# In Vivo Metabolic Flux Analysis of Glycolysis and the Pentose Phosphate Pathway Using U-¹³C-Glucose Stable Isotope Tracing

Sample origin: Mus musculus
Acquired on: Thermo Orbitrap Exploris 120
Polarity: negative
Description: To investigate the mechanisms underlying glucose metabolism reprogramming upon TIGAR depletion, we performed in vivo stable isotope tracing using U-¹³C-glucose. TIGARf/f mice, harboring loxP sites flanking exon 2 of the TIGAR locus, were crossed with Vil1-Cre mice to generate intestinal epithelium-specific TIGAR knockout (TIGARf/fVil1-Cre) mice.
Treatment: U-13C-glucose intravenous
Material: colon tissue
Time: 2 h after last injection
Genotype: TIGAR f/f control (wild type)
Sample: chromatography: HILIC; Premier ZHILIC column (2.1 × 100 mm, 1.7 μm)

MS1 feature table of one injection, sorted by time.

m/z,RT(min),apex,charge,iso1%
199.8510,6.21,1.5e6,-,-
112.0517,6.21,1.0e6,-,-
191.0197,6.22,1.6e6,-,-
241.0595,6.23,9.3e5,1,8
176.8952,6.23,5.7e5,-,-
135.8948,6.23,3.3e5,-,-
196.9026,6.23,2.9e5,-,-
275.0885,6.23,2.5e5,1,31
134.0472,6.24,1.2e6,-,-
96.9696,6.24,7.4e5,-,-
135.8948,6.25,3.9e5,1,8
117.9287,6.26,1.4e6,-,-
112.0518,6.26,8.8e5,-,-
284.9109,6.26,7.3e5,-,-
184.9857,6.26,6.8e5,1,13
118.9269,6.26,3.9e5,-,-
287.9211,6.26,2.5e5,-,-
96.9696,6.26,7.8e5,-,-
168.9893,6.26,6.1e5,-,-
133.0143,6.27,1.0e6,-,-
417.0243,6.27,2.7e5,-,-
176.8952,6.27,4.9e5,-,-
141.0169,6.27,3.5e5,-,-
117.9287,6.28,1.5e6,1,9
118.9269,6.28,4.2e5,-,-
136.8917,6.28,1.1e6,-,-
96.9696,6.29,6.6e5,-,-
388.9930,6.29,9.8e5,1,12
271.0572,6.29,9.5e5,1,16
168.9893,6.29,5.6e5,-,-
289.0678,6.29,3.1e5,-,-
176.8952,6.30,5.1e5,-,-
338.9887,6.31,6.6e5,-,-
89.0244,6.32,8.5e5,-,-
192.9114,6.32,5.6e5,-,-
118.9269,6.32,4.2e5,-,-
402.0109,6.32,1.4e6,1,11
141.0169,6.32,4.1e5,-,-
237.8712,6.32,3.5e5,-,-
190.9860,6.32,3.1e5,-,-
216.8578,6.33,6.3e5,1,7
117.9287,6.33,1.7e6,-,-
195.9058,6.33,1.6e6,-,-
136.8917,6.33,1.1e6,-,-
114.9341,6.33,7.6e5,-,-
168.9893,6.33,6.0e5,-,-
141.0169,6.33,4.0e5,-,-
89.0244,6.34,7.9e5,-,-
99.9257,6.35,4.7e5,-,-
337.7965,6.35,2.8e5,-,-
176.8953,6.35,4.9e5,-,-
340.7960,6.35,4.2e5,-,-
158.9392,6.36,2.1e6,-,-
240.8708,6.36,5.7e5,-,-
112.0517,6.36,9.8e5,-,-
191.0199,6.37,1.6e6,-,-
195.9058,6.37,1.4e6,-,-
117.9287,6.37,1.4e6,-,-
338.7953,6.37,3.0e5,-,-
184.9547,6.38,3.7e5,-,-
236.9712,6.39,1.4e6,-,-
111.0088,6.39,1.0e6,-,-
620.0201,6.39,9.7e5,1,19
168.9893,6.39,6.0e5,-,-
196.8948,6.39,4.2e5,-,-
742.0683,6.39,2.3e6,1,31
395.0878,6.39,7.7e5,-,-
117.9287,6.40,1.4e6,-,-
78.9590,6.40,6.5e5,-,-
112.0121,6.40,2.8e5,-,-
111.0200,6.40,7.0e5,-,-
216.8467,6.41,2.7e5,-,-
201.0255,6.41,1.6e6,-,-
538.8810,6.42,6.5e5,-,-
196.8948,6.42,6.3e5,-,-
112.0121,6.42,3.4e5,-,-
89.0244,6.42,8.3e5,-,-
111.0200,6.43,1.3e6,1,11
184.9547,6.43,9.1e5,-,-
598.9021,6.43,8.3e5,-,-
599.8998,6.43,7.8e5,1,32
269.4357,6.43,7.6e5,2,17
251.9617,6.43,4.8e5,1,10
392.9033,6.43,3.3e5,2,29
268.9368,6.43,3.3e5,-,-
564.9518,6.43,1.2e6,1,26
402.9949,6.43,9.6e5,1,14
522.4046,6.43,2.7e5,2,48
201.0255,6.44,1.8e6,-,-
111.0088,6.44,1.6e6,-,-
78.9590,6.44,1.2e6,-,-
140.9649,6.44,5.4e5,-,-
427.8514,6.44,4.4e5,-,-
159.9392,6.44,4.0e5,-,-
218.8519,6.44,2.0e6,-,-
459.9123,6.44,5.1e5,-,-
96.9696,6.44,3.5e5,-,-
246.9396,6.44,2.9e5,-,-
317.7792,6.45,9.0e5,1,6
540.8823,6.45,2.9e5,-,-
199.8510,6.45,1.7e6,-,-
117.9287,6.45,1.3e6,-,-
215.8595,6.45,4.8e5,-,-
200.8512,6.45,4.5e5,-,-
202.9496,6.46,2.8e5,-,-
219.8522,6.46,2.8e5,-,-
316.7790,6.46,2.4e6,-,-
295.8311,6.47,1.1e6,1,7
374.9863,6.47,3.0e5,1,16
318.7776,6.47,2.6e5,-,-
409.9217,6.47,2.5e5,-,-
452.9297,6.47,8.2e5,1,15
707.0161,6.47,3.9e5,1,14
273.0381,6.47,3.9e5,-,-
114.9341,6.48,6.7e5,-,-
216.8470,6.48,2.9e5,-,-
117.9287,6.48,1.5e6,-,-
89.0244,6.48,8.0e5,-,-
292.8367,6.48,4.4e5,-,-
276.8205,6.48,4.3e5,1,30
314.7846,6.48,4.2e5,-,-
200.8512,6.48,4.0e5,-,-
216.8483,6.48,2.7e5,-,-
296.8293,6.48,2.5e5,-,-
134.0472,6.49,4.8e5,-,-
96.9696,6.50,3.7e5,-,-
89.0244,6.50,8.4e5,-,-
135.8948,6.50,3.6e5,-,-
168.9893,6.51,6.0e5,-,-
334.7975,6.51,2.6e5,-,-
236.9712,6.51,1.4e6,-,-
216.8605,6.51,3.0e5,-,-
134.0472,6.52,5.8e5,-,-
325.5196,6.52,1.4e6,2,21
652.0464,6.52,1.3e6,1,20
78.9590,6.53,2.2e6,-,-
133.0143,6.53,4.9e5,-,-
266.9004,6.54,1.7e6,1,9
178.8843,6.54,1.2e6,-,-
498.9343,6.54,7.7e5,-,-
269.9104,6.54,7.0e5,1,11
197.8950,6.54,5.8e5,1,12
166.9751,6.54,4.2e5,1,14
148.9646,6.54,2.5e5,-,-
497.9368,6.54,4.2e5,-,-
135.8948,6.54,3.1e5,-,-
442.0171,6.55,2.1e6,1,17
111.0088,6.55,1.2e6,-,-
117.9287,6.55,1.2e6,-,-
176.8953,6.55,4.9e5,-,-
176.8953,6.57,5.3e5,-,-
113.0154,6.59,3.8e5,-,-
667.5640,6.60,6.8e5,-,-
114.9493,6.60,6.6e5,-,-
696.5223,6.60,3.3e5,2,90
334.5277,6.60,3.3e5,2,48
89.0244,6.60,9.3e5,-,-
668.5635,6.60,7.1e5,-,-
87.0087,6.60,6.2e5,-,-
113.0155,6.60,5.0e5,-,-
362.9940,6.61,1.8e6,1,14
173.0091,6.61,8.2e5,-,-
128.0353,6.61,6.9e5,-,-
363.9915,6.61,3.8e5,-,-
156.9446,6.61,2.9e5,-,-
74.1187,6.61,2.6e5,-,-
272.0888,6.61,1.1e6,1,22
334.0260,6.61,1.1e6,-,-
361.9962,6.61,9.0e5,-,-
306.0766,6.61,8.1e5,1,17
194.0298,6.61,4.1e5,-,-
74.2296,6.61,2.5e5,-,-
711.0699,6.62,1.2e6,1,44
112.0121,6.62,1.2e6,-,-
133.0143,6.62,9.6e5,-,-
159.9392,6.62,6.1e5,1,10
338.0487,6.62,4.7e5,1,15
129.0194,6.62,4.5e5,-,-
633.1270,6.62,4.0e5,1,34
85.0295,6.62,3.6e5,-,-
254.0782,6.62,2.8e5,-,-
333.0286,6.62,2.4e6,2,47
272.8832,6.62,9.1e5,-,-
403.9861,6.62,6.8e5,1,19
323.9753,6.62,4.7e5,-,-
286.0504,6.62,3.5e5,1,18
671.0575,6.62,3.2e5,1,45
203.0496,6.62,2.5e5,-,-
690.0447,6.62,2.5e5,1,56
89.0244,6.63,8.7e5,-,-
669.5642,6.63,3.6e5,-,-
671.0731,6.63,3.8e5,-,-
168.9894,6.64,6.2e5,1,6
99.9256,6.64,3.8e5,-,-
113.0155,6.64,3.0e5,-,-
585.0472,6.64,1.8e6,1,24
195.9058,6.64,1.8e6,-,-
402.9949,6.64,1.3e6,1,11
184.9547,6.64,5.0e5,-,-
579.0271,6.65,2.4e6,1,61
